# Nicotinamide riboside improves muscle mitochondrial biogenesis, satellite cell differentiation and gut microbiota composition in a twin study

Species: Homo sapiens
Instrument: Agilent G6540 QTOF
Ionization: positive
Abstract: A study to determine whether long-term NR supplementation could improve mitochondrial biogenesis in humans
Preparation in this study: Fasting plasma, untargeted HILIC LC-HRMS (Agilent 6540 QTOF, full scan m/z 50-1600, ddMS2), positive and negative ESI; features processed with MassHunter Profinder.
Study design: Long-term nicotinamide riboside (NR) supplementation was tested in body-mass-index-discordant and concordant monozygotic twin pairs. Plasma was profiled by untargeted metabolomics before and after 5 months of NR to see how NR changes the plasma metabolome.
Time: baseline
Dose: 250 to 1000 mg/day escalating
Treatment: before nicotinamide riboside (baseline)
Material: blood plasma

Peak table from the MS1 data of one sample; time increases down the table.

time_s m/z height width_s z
188 139.050 4.4e2 9 -
188 406.202 3.8e2 13 -
189 527.431 9.6e2 7 -
189 601.470 5.6e2 11 -
189 125.937 8.9e2 5 -
189 628.498 7.2e2 21 -
189 203.064 7.0e2 15 -
189 428.384 5.1e2 13 -
189 665.460 4.2e2 2 -
190 469.392 6.4e2 22 -
190 319.281 5.1e2 8 -
190 171.150 4.4e2 9 -
190 90.935 4.4e2 10 -
190 157.133 4.0e2 10 -
191 237.233 6.0e2 11 -
191 378.326 5.4e2 4 -
191 229.195 4.6e2 9 -
191 251.187 4.5e2 10 -
191 234.221 4.4e2 11 -
191 193.142 4.0e2 9 -
191 193.098 7.8e2 3 -
191 243.133 5.1e2 4 -
191 126.110 4.8e2 13 -
191 396.352 4.2e2 9 -
192 266.222 6.7e2 4 -
192 679.511 6.2e2 15 -
192 578.523 3.8e2 6 -
192 575.501 8.2e2 4 1
192 199.127 6.1e2 14 -
192 407.239 4.5e2 2 -
192 494.810 4.3e2 8 -
193 60.080 6.9e2 5 -
193 615.485 6.2e2 8 -
193 365.346 4.3e2 9 -
193 538.537 3.7e2 7 -
194 513.419 8.9e2 6 -
194 577.519 4.6e2 6 -
194 195.187 4.6e2 5 -
194 256.174 4.1e2 5 -
194 336.309 9.0e2 7 -
194 363.307 8.0e2 6 -
194 257.223 6.5e2 7 -
194 454.373 4.9e2 21 -
195 300.203 4.1e2 5 -
195 242.223 3.8e2 2 -
195 208.132 3.7e2 6 -
195 132.102 1.9e3 6 -
195 142.086 9.6e2 4 -
195 274.873 8.9e2 3 -
195 422.299 8.1e2 6 -
195 230.188 7.0e2 3 -
195 195.149 3.9e2 8 -
196 358.835 1.3e3 2 -
196 254.161 1.1e3 4 -
196 701.407 1.0e3 6 1
196 190.911 8.9e2 3 -
196 266.152 7.6e2 4 -
197 376.297 8.5e2 2 -
197 183.005 5.7e2 7 -
197 778.641 5.2e2 2 -
197 466.293 5.1e2 9 -
197 422.347 4.2e2 12 -
198 1046.494 2.2e3 7 1
198 1134.453 1.4e3 6 -
198 385.273 9.6e2 4 -
198 798.607 8.6e2 7 -
198 1215.417 8.3e2 6 -
198 575.490 8.3e2 4 -
198 1467.295 7.6e2 6 -
198 921.555 6.1e2 6 -
198 837.591 5.9e2 4 -
198 1088.478 5.4e2 6 -
198 459.772 4.8e2 7 -
198 1004.510 4.7e2 2 -
198 1052.493 4.6e2 6 -
198 111.091 4.1e2 10 -
198 1257.890 3.9e2 2 2
199 459.307 1.9e3 9 -
199 156.042 1.8e3 9 -
199 1468.297 1.6e3 6 1
199 429.297 1.1e3 8 1
199 1089.475 9.6e2 6 1
199 591.384 9.3e2 8 -
199 1299.374 8.6e2 6 -
199 1554.257 8.0e2 6 -
199 922.549 6.4e2 5 -
199 1257.393 6.1e2 6 -
199 797.611 3.9e2 3 -
199 490.319 3.8e2 7 -
199 1130.457 2.0e3 6 -
199 1384.336 1.8e3 6 -
199 1552.259 1.3e3 6 -
199 445.292 1.2e3 9 -
199 1386.334 1.2e3 6 1
199 966.530 1.0e3 7 1
199 123.928 8.4e2 6 -
199 1136.450 7.1e2 6 -
199 357.239 7.0e2 9 -
199 1511.277 6.4e2 4 -
199 1341.361 5.8e2 6 -
199 1343.356 5.3e2 4 1
200 503.333 2.1e3 9 1
200 1214.415 1.7e3 6 -
200 1050.492 1.3e3 6 -
200 1173.436 9.6e2 4 -
200 1426.320 8.8e2 6 1
200 1466.295 8.1e2 6 -
200 635.413 7.3e2 7 -
200 233.079 6.5e2 8 -
200 630.688 6.3e2 6 -
200 1551.266 6.2e2 6 -
200 462.765 5.0e2 7 -
200 1593.240 4.8e2 5 1
200 548.363 4.6e2 9 -
200 1594.739 3.8e2 4 2
200 1298.379 1.4e3 7 -
200 882.569 1.0e3 7 -
200 401.265 9.8e2 9 -
200 517.347 9.1e2 10 1
200 376.806 8.2e2 7 -
200 1049.494 8.1e2 6 -
200 1220.410 5.0e2 6 -
200 126.920 4.0e2 5 -
200 1555.263 3.9e2 5 -
201 1382.338 1.3e3 6 1
201 385.270 1.0e3 7 -
201 1005.513 9.4e2 5 1
201 1553.260 7.7e2 6 -
201 294.843 6.4e2 7 -
201 1425.317 5.4e2 6 -
202 374.808 2.0e3 7 -
202 80.993 1.3e3 7 -
202 489.317 1.1e3 9 -
202 546.725 1.0e3 7 -
202 1133.454 9.3e2 6 -
202 1174.434 7.5e2 6 1
202 1342.356 7.3e2 5 -
202 1509.280 5.9e2 6 1
202 1556.246 4.3e2 6 -
202 592.384 4.2e2 5 -
202 621.392 4.0e2 7 -
202 1304.372 3.9e2 6 -
202 1550.253 8.0e2 6 -
202 577.368 7.7e2 9 1
202 679.436 4.1e2 9 -
202 603.520 4.0e2 8 -
203 547.358 1.3e3 8 -
203 473.322 1.1e3 9 1
203 460.310 7.4e2 7 -
203 731.136 3.7e2 5 -
203 371.255 1.6e3 9 1
203 561.374 7.0e2 10 -
203 672.523 3.8e2 4 -
204 189.053 9.7e2 4 -
204 386.275 4.6e2 4 -
204 453.400 4.6e2 6 -
205 857.574 1.4e3 2 -
205 901.431 1.3e3 2 -
205 903.431 1.0e3 4 -
205 989.144 9.8e2 3 -
205 899.435 6.1e2 4 -
205 1008.075 2.1e3 3 -
205 1010.075 1.9e3 3 -
205 376.297 1.8e3 4 -
205 859.573 1.8e3 2 -
205 284.295 1.6e3 4 -
205 198.127 1.5e3 5 -
205 817.715 1.5e3 2 -
205 836.647 1.4e3 2 -
205 1004.082 1.4e3 3 -
205 880.501 1.4e3 3 -
205 1012.072 1.2e3 3 -
205 819.711 1.1e3 2 -
205 784.280 1.0e3 3 -
205 922.362 1.0e3 4 -
205 710.346 9.8e2 5 -
205 985.146 9.6e2 4 -
205 340.686 9.6e2 8 -
205 636.417 9.4e2 4 -
205 943.289 8.8e2 4 -
205 945.289 8.8e2 4 -
205 408.625 8.6e2 13 -
205 966.216 8.5e2 4 -
205 794.789 7.5e2 2 -
205 786.277 7.2e2 2 -
205 983.155 7.1e2 3 -
205 632.421 6.9e2 6 -
205 91.967 6.8e2 6 -
205 947.284 6.4e2 4 -
205 926.355 6.2e2 3 -
205 513.420 6.2e2 4 -
205 782.286 5.9e2 4 -
205 834.649 5.9e2 3 -
205 855.578 5.8e2 2 -
205 1002.086 5.0e2 3 -
205 962.228 5.0e2 4 -
205 886.493 4.8e2 4 -
205 469.398 4.3e2 6 -
205 860.212 4.2e2 3 -
205 858.214 4.1e2 4 -
205 856.217 4.0e2 2 -
206 486.553 2.0e3 4 -
206 334.693 1.8e3 13 -
206 264.756 1.7e3 5 -
206 410.623 1.6e3 13 -
206 412.621 1.5e3 13 -
206 408.371 1.3e3 10 -
206 55.989 1.2e3 2 -
206 708.351 1.0e3 4 -
206 488.552 1.0e3 7 -
206 634.418 8.9e2 4 -
206 706.352 7.8e2 4 -
206 564.481 7.4e2 5 -
206 712.347 7.3e2 3 -
206 1014.068 6.7e2 3 -
206 964.222 6.1e2 4 -
206 905.429 5.9e2 4 -
206 266.222 4.0e2 6 -
206 484.556 1.6e3 5 -
206 560.485 1.4e3 4 -
206 336.323 1.2e3 3 -
206 380.339 1.2e3 4 1
206 166.086 1.2e3 4 -
206 562.484 9.0e2 5 -
206 636.412 8.9e2 6 -
206 924.359 7.7e2 6 -
206 968.214 7.6e2 4 -
206 482.558 7.0e2 5 -
206 391.285 5.2e2 5 -
206 416.616 5.1e2 9 -
206 537.532 4.1e2 4 -
206 714.341 4.0e2 4 -
206 758.570 3.8e2 5 -
206 990.107 3.7e2 3 -
207 558.488 1.1e3 4 -
207 71.037 7.9e2 7 -
207 414.619 7.8e2 12 -
207 638.413 5.5e2 6 -
207 191.055 4.9e2 7 -
207 992.100 4.1e2 2 -
211 490.548 3.8e2 9 -
211 312.155 7.9e2 12 -
211 557.442 5.3e2 10 -
212 266.755 6.4e2 5 -
212 184.046 5.2e2 10 -
212 258.097 4.8e2 6 -
213 188.826 2.0e3 15 -
213 276.196 1.1e3 10 -
213 992.099 7.0e2 10 -
213 322.714 6.6e2 13 -
213 497.343 5.3e2 11 -
213 227.032 5.3e2 5 -
213 524.370 5.1e2 10 -
213 346.133 4.9e2 12 -
213 283.175 4.7e2 3 -
213 694.372 4.2e2 12 -
213 242.221 4.1e2 10 -
213 283.008 1.6e3 6 -
213 483.409 1.4e3 14 -
213 366.372 1.1e3 6 -
213 225.035 1.1e3 12 -
213 470.578 9.8e2 11 -
213 146.081 8.4e2 4 -
213 227.155 8.0e2 6 -
213 409.372 8.0e2 8 -
213 189.058 7.6e2 7 -
213 1008.075 6.7e2 7 -
213 594.161 6.6e2 4 -
213 308.116 6.5e2 4 -
213 1006.079 5.9e2 6 -
213 260.071 5.7e2 10 -
213 219.068 5.1e2 10 -
213 181.168 4.6e2 4 -
213 101.059 4.6e2 7 -
213 269.978 4.6e2 4 -
213 692.375 3.9e2 11 -
213 620.438 3.9e2 12 -
214 158.067 2.2e3 10 -
214 337.143 1.9e3 10 -
214 336.324 1.8e3 9 -
214 116.891 1.5e3 9 -
214 285.005 1.2e3 6 -
214 664.457 1.0e3 8 -
214 520.340 9.3e2 8 -
214 311.313 8.4e2 9 -
214 488.549 7.7e2 7 -
214 497.424 6.5e2 6 -
214 618.444 6.2e2 9 -
214 544.510 6.2e2 5 -
214 522.357 6.0e2 10 -
214 290.106 5.5e2 7 -
214 435.179 5.3e2 6 -
214 506.219 5.3e2 4 -
214 145.097 5.3e2 4 -
214 187.073 4.6e2 3 -
214 313.156 4.3e2 7 -
214 145.075 3.9e2 5 -
214 370.878 3.8e2 4 -
214 376.298 1.6e3 12 -
214 527.434 1.2e3 35 -
214 453.398 7.2e2 13 -
214 394.648 7.0e2 16 -
214 320.962 6.4e2 5 -
214 758.567 6.2e2 9 1
214 190.823 5.9e2 13 -
214 275.096 5.9e2 7 -
214 990.106 5.8e2 9 -
214 546.509 5.1e2 10 -
214 996.096 4.9e2 4 -
214 768.305 4.3e2 11 -
214 504.208 4.3e2 8 -
214 466.584 4.0e2 6 -
215 380.337 1.8e3 30 -
215 364.142 1.1e3 6 -
215 584.473 9.5e2 51 1
215 301.119 7.2e2 6 -
215 225.032 6.4e2 6 -
215 547.400 5.8e2 16 -
215 542.513 5.7e2 8 -
215 234.222 5.5e2 5 -
215 425.368 5.2e2 15 -
215 251.185 4.8e2 4 -
215 292.900 4.7e2 7 -
215 349.951 4.7e2 4 -
215 976.121 4.4e2 7 -
215 784.579 4.4e2 6 -
215 334.312 4.2e2 7 -
215 378.327 4.2e2 4 -
216 408.180 9.8e2 7 -
216 275.733 7.5e2 7 -
216 675.675 6.0e2 7 -
216 994.097 6.0e2 8 -
216 285.297 5.5e2 10 -
216 324.712 5.4e2 9 -
216 337.327 5.1e2 7 -
216 237.232 4.9e2 4 -
216 223.217 4.6e2 11 -
216 395.356 9.9e2 18 -
216 468.583 8.0e2 10 -
216 239.148 7.1e2 9 -
216 170.853 6.7e2 6 -
216 114.055 6.4e2 6 -
216 266.106 6.2e2 10 -
216 244.789 5.5e2 5 -
216 990.097 5.3e2 4 -
216 142.096 4.9e2 13 -
216 396.646 4.8e2 21 -
216 378.298 4.6e2 4 -
216 986.115 4.0e2 3 -
216 440.379 3.9e2 7 -
216 498.403 3.9e2 7 -
217 496.340 1.3e3 12 -
217 122.081 1.1e3 14 -
217 199.125 7.6e2 5 -
217 672.523 6.4e2 8 -
217 815.715 5.1e2 10 -
217 798.781 4.7e2 15 -
217 257.222 4.7e2 6 -
217 365.343 4.7e2 9 -
217 369.383 3.9e2 9 -
217 141.102 3.9e2 8 -
217 193.141 3.7e2 7 -
217 196.023 1.1e3 9 -
217 244.192 1.1e3 9 -
217 318.719 7.4e2 13 -
217 280.236 6.5e2 6 -
217 262.254 5.2e2 24 -
217 59.060 4.9e2 16 -
217 796.780 4.7e2 7 -
217 308.115 4.5e2 3 -
217 615.088 4.5e2 7 -
217 354.344 4.4e2 10 -
217 111.092 4.4e2 13 -
217 385.348 4.2e2 6 -
217 688.514 4.0e2 4 -
218 212.144 1.0e3 20 -
218 226.159 9.7e2 21 -
218 203.064 6.9e2 6 -
218 114.065 6.7e2 14 -
218 472.575 6.2e2 6 -
218 760.583 5.7e2 10 -
218 277.049 4.5e2 4 -
219 565.566 5.8e2 17 1
219 861.562 4.8e2 4 -
219 297.241 4.8e2 9 -
219 153.138 4.2e2 9 -
219 600.468 1.1e3 30 -
219 243.135 8.1e2 9 -
219 378.322 6.7e2 5 -
219 346.071 6.3e2 9 -
219 172.851 6.2e2 11 -
219 195.149 6.1e2 14 -
219 289.293 4.5e2 12 -
220 468.580 8.1e2 16 -
220 305.045 5.8e2 11 -
220 244.786 5.2e2 17 -
220 199.062 4.6e2 5 -
220 195.185 4.3e2 15 -
221 663.453 2.0e3 47 -
221 320.716 1.2e3 15 -
